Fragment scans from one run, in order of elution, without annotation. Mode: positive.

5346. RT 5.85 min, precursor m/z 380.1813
Top [> 70 %] | 126.062 144.072 186.087 204.097
High [30–70 %] | 60.046 84.048 96.048 98.059 123.145 127.042 138.066 177.092 185.025 380.177

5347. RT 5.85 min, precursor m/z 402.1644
Top [> 70 %] | 402.170
High [30–70 %] | 199.078
Mid [10–30 %] | 226.079 331.114
Low [≤ 10 %] | 72.038 83.926 110.920 127.089 131.052 146.816 181.064 187.047 191.103 200.799

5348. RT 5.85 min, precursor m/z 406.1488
Top [> 70 %] | 406.151
Low [≤ 10 %] | 57.034 70.066 84.047 84.992 93.928 112.042 122.893 136.992 226.075 244.097 305.092 388.135 402.161

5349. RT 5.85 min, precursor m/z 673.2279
Top [> 70 %] | 527.149 673.220
High [30–70 %] | 505.164
Mid [10–30 %] | 406.154 509.142
Low [≤ 10 %] | 191.051 337.123 359.104 428.671 491.134

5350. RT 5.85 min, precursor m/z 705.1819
Top [> 70 %] | 559.095 705.184
High [30–70 %] | 521.145 537.121
Mid [10–30 %] | 207.022 253.943 505.167 509.132 527.168 528.146 541.105 673.228
Low [≤ 10 %] | 75.879 172.077

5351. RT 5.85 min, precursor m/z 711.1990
Top [> 70 %] | 527.171 543.134
High [30–70 %] | 207.020 375.073
Mid [10–30 %] | 359.107 565.109 711.202
Low [≤ 10 %] | 191.049 381.099 397.062 521.142 559.108 695.229 705.203

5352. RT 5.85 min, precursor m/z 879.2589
Top [> 70 %] | 543.140 879.256
High [30–70 %] | 527.152 695.214 711.190 733.166
Mid [10–30 %] | 375.065 565.133
Low [≤ 10 %] | 207.026 359.115 541.487 549.144 711.306 806.651

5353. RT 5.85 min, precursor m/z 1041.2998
Top [> 70 %] | 1041.288
High [30–70 %] | 895.209
Mid [10–30 %] | 527.155 543.127 689.209 705.184 711.198 873.245 879.260
Low [≤ 10 %] | 695.210 733.182 857.284 897.208 1019.306

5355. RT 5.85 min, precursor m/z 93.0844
Top [> 70 %] | 49.061
Mid [10–30 %] | 44.999 46.039
Low [≤ 10 %] | 41.038 42.043 43.046 48.054 50.066

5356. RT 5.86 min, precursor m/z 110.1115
Top [> 70 %] | 49.060
Mid [10–30 %] | 45.065 46.038 73.059 93.084
Low [≤ 10 %] | 41.037 42.042 72.055 74.067

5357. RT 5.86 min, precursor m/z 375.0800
Top [> 70 %] | 207.020
Mid [10–30 %] | 49.060 73.059 74.068 93.085 191.045
Low [≤ 10 %] | 44.009 45.034 46.041 62.974 72.056 85.086 86.090 92.106

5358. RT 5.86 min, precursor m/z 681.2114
Top [> 70 %] | 513.155
High [30–70 %] | 527.155
Mid [10–30 %] | 345.086 359.109 535.132 543.117 550.917 627.151 673.217 681.204
Low [≤ 10 %] | 105.080 161.188 203.848 207.028

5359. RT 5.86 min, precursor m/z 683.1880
Top [> 70 %] | 537.111 683.190
High [30–70 %] | 513.161
Mid [10–30 %] | 65.017 98.088 154.093 164.000 165.980 169.808 170.860 501.085 515.156 527.165 681.208

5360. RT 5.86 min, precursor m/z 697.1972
Top [> 70 %] | 527.162 529.174
High [30–70 %] | 207.016 359.104 360.112 361.102 377.090 513.139 521.154 528.175 537.104 543.130 551.105 559.085

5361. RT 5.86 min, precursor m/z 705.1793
Top [> 70 %] | 521.145 559.122 705.184
High [30–70 %] | 527.171 537.137
Mid [10–30 %] | 285.775 359.104 369.109 375.079 391.048 502.300 541.095 551.158 697.161

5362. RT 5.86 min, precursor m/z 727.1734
Top [> 70 %] | 543.147
High [30–70 %] | 559.122 705.173
Mid [10–30 %] | 375.081 391.056 411.251 521.154 524.323 527.178 528.172 537.143
Low [≤ 10 %] | 191.041 207.026 222.994

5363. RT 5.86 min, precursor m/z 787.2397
Top [> 70 %] | 527.162
High [30–70 %] | 528.156 543.140 695.232 711.179
Mid [10–30 %] | 125.109 136.046 342.715 375.076 549.134 597.193 619.152 727.162 733.185

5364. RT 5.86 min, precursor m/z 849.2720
Top [> 70 %] | 513.145 527.158 681.211
High [30–70 %] | 703.181
Mid [10–30 %] | 302.755 359.099 673.253 695.221 717.230 789.410
Low [≤ 10 %] | 167.157 173.940 180.061 194.881

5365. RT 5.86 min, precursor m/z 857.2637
Top [> 70 %] | 857.267
High [30–70 %] | 689.209 711.175
Low [≤ 10 %] | 215.163 359.109 513.136 521.158 527.165 543.127 673.231 681.200 695.221 703.211 849.274

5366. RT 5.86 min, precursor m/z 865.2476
Top [> 70 %] | 857.259
High [30–70 %] | 527.152 528.182 529.174 543.140 681.189 689.198 695.244 697.224 711.179 719.188 805.411
Mid [10–30 %] | 82.084 230.840

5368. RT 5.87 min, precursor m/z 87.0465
Top [> 70 %] | 45.035
Mid [10–30 %] | 41.041 44.017
Low [≤ 10 %] | 40.027 42.036 43.025 46.984 51.994 53.041 54.030 57.054 77.900 80.090 82.880

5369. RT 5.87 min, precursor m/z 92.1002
Top [> 70 %] | 42.042 45.066 46.070
High [30–70 %] | 41.038 44.060 73.061
Mid [10–30 %] | 40.028 72.053 74.069 92.101
Low [≤ 10 %] | 49.062 60.074 61.061

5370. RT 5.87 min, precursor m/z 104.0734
Top [> 70 %] | 45.034
High [30–70 %] | 41.040 43.019
Mid [10–30 %] | 69.035
Low [≤ 10 %] | 58.067 60.083 68.050 87.046

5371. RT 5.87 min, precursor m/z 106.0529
Top [> 70 %] | 42.035 60.046
Mid [10–30 %] | 43.019

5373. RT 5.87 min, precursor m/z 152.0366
Top [> 70 %] | 84.047
Mid [10–30 %] | 56.049 107.079
Low [≤ 10 %] | 44.013 60.928 66.020 67.039 77.037 86.978 88.045 90.012 91.056 106.069 134.063

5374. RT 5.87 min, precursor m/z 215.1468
Top [> 70 %] | 215.148
High [30–70 %] | 70.067
Mid [10–30 %] | 58.067 98.061 100.077 112.076 118.092 128.078 156.069
Low [≤ 10 %] | 59.073 60.084 69.033 98.981 114.060

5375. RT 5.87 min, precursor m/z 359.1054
Top [> 70 %] | 191.047

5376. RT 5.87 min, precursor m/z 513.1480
Top [> 70 %] | 191.045
High [30–70 %] | 345.091
Mid [10–30 %] | 177.029 359.109 513.149
Low [≤ 10 %] | 235.977 337.110 353.092 367.063 375.070 381.093 505.173

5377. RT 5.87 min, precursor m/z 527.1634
Top [> 70 %] | 191.047 359.104
Mid [10–30 %] | 381.085 527.168

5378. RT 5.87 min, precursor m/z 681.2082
Top [> 70 %] | 513.155
High [30–70 %] | 191.047 359.112 527.165 681.204
Mid [10–30 %] | 345.086 381.090 535.126
Low [≤ 10 %] | 334.052 367.074 543.127 547.436 664.490 673.220

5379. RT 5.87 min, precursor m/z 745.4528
Top [> 70 %] | 745.448

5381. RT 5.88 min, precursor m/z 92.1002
Top [> 70 %] | 45.066
High [30–70 %] | 41.040 42.043 44.061 46.073 73.060
Mid [10–30 %] | 40.031 72.058 74.069
Low [≤ 10 %] | 44.935 47.054 49.059 61.086 92.101

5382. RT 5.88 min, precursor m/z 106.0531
Top [> 70 %] | 42.035 60.046
Low [≤ 10 %] | 43.019

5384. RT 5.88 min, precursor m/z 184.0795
Top [> 70 %] | 84.049
Mid [10–30 %] | 56.051 86.099 125.002
Low [≤ 10 %] | 98.985

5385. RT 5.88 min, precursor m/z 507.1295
Top [> 70 %] | 339.080 507.131
High [30–70 %] | 71.074 125.002 191.045 322.046 353.093 359.108 361.052
Mid [10–30 %] | 57.976 86.102 98.984 105.898 121.131

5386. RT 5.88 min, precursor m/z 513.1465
Top [> 70 %] | 191.045 345.087
High [30–70 %] | 177.031 359.108
Mid [10–30 %] | 513.150
Low [≤ 10 %] | 173.034 337.113 339.070 351.010 353.082 362.886 367.085 381.097 505.168

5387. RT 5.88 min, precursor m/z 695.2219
Top [> 70 %] | 527.166
Mid [10–30 %] | 359.110 695.223
Low [≤ 10 %] | 191.043 381.089 549.145

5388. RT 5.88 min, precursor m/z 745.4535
Top [> 70 %] | 745.449

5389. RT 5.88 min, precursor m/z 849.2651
Top [> 70 %] | 745.453

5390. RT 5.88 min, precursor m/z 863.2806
Top [> 70 %] | 527.163 863.279
High [30–70 %] | 695.208 717.201
Low [≤ 10 %] | 359.108 513.150 549.142 681.198 746.459 789.419 849.264 849.411 860.614

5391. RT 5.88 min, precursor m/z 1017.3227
Top [> 70 %] | 1017.312
High [30–70 %] | 863.267 871.250
Mid [10–30 %] | 527.166 681.209 695.238 717.201 849.272
Low [≤ 10 %] | 160.933 359.105 549.162 794.870 882.119 957.512

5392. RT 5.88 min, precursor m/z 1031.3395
Top [> 70 %] | 1031.341
Mid [10–30 %] | 695.219 863.279 885.265
Low [≤ 10 %] | 61.014 85.891 97.047 527.153 549.122 573.281 717.197 871.254 1017.308 1017.545

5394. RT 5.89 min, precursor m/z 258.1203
Top [> 70 %] | 104.111
High [30–70 %] | 125.002
Mid [10–30 %] | 86.098 184.076
Low [≤ 10 %] | 60.084 71.073 98.984 166.076

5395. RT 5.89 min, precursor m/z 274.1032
Top [> 70 %] | 104.113
High [30–70 %] | 43.015 60.045 70.068 72.079 113.989 121.029 123.043 136.045 141.053 169.052 173.045 179.045 244.091

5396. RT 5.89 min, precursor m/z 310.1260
Top [> 70 %] | 121.032
High [30–70 %] | 85.028 140.035 151.045 167.043 168.069 169.054 172.066 179.043 180.073 196.074 197.047 209.042 213.131

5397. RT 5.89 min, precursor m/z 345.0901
Top [> 70 %] | 177.029 191.049
Mid [10–30 %] | 160.000
Low [≤ 10 %] | 70.070 92.070 98.993 112.046 117.989 121.028 125.007 130.055 154.052 159.022 173.046

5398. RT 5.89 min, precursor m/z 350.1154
Top [> 70 %] | 130.052
High [30–70 %] | 84.047
Mid [10–30 %] | 76.022 118.038 171.087 172.090 179.051 200.059 203.058 218.067 345.105
Low [≤ 10 %] | 93.087 95.937 98.003

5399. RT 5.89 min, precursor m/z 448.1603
Top [> 70 %] | 104.110 280.099
High [30–70 %] | 221.026 418.152 448.157
Mid [10–30 %] | 45.062 79.011 85.106 86.097 98.984 101.106 130.052 191.041 301.126

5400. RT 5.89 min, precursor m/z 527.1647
Top [> 70 %] | 191.047 359.105
Mid [10–30 %] | 381.097 527.163

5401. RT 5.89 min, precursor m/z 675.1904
Top [> 70 %] | 191.045 359.108
High [30–70 %] | 507.144 529.107 675.181
Mid [10–30 %] | 381.078 383.119 470.071 521.139 527.176 543.118
Low [≤ 10 %] | 46.060 81.897 86.102

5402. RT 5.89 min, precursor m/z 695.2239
Top [> 70 %] | 527.166
Mid [10–30 %] | 359.105 549.142 695.226
Low [≤ 10 %] | 191.051

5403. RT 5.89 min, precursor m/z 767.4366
Top [> 70 %] | 767.438
Low [≤ 10 %] | 359.102 527.159 695.230 723.402 749.426 750.403 765.046

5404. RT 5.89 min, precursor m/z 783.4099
Top [> 70 %] | 767.434
High [30–70 %] | 783.413

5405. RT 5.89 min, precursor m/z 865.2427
Top [> 70 %] | 681.220
High [30–70 %] | 527.166 529.113 543.138 697.177 719.174 783.421 805.392
Mid [10–30 %] | 513.146 528.173 689.196 711.210 717.205
Low [≤ 10 %] | 126.144

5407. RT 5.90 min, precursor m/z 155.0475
Top [> 70 %] | 109.038
High [30–70 %] | 40.047 41.038 42.063 43.020 43.984 53.924 54.035 55.999 57.021 79.060 112.071 118.931 135.117

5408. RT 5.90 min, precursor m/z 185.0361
Top [> 70 %] | 56.965 87.102 102.970
High [30–70 %] | 58.979 67.980 84.002 85.991 96.015 98.990 125.004 126.011
Mid [10–30 %] | 45.037 60.074 61.086

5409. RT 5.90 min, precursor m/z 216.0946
Top [> 70 %] | 70.067
Mid [10–30 %] | 114.060 124.078 170.088 198.088
Low [≤ 10 %] | 44.050 55.021 73.034 74.993 81.075 90.981 101.024 116.078 152.071

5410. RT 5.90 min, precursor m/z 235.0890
Top [> 70 %] | 72.081 98.022 123.061 132.058
High [30–70 %] | 43.000 66.019 70.066 84.082 86.097 88.011 111.049 122.025 125.092 130.063

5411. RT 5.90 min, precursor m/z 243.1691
Top [> 70 %] | 243.167
Mid [10–30 %] | 58.067 84.082 110.072
Low [≤ 10 %] | 45.974 59.072 60.067 70.068 82.029 96.021 112.025 122.075 124.016 198.114

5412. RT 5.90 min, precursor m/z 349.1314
Top [> 70 %] | 130.053 142.038 171.079
High [30–70 %] | 76.022 84.046 147.082 153.069 159.006 162.024 170.031 188.050 191.041 245.086 252.108

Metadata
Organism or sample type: Homo sapiens
Mass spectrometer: ABI Sciex 6600 TripleTOF
Study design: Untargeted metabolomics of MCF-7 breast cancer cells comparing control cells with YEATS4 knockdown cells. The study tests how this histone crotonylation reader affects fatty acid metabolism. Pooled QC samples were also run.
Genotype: wild type
Material: breast cancer cells
Strain: MCF-7
This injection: chromatography: Reversed phase; ACQUITY UPLC BEH Amide (100 x 2.1mm,1.7um)
Project: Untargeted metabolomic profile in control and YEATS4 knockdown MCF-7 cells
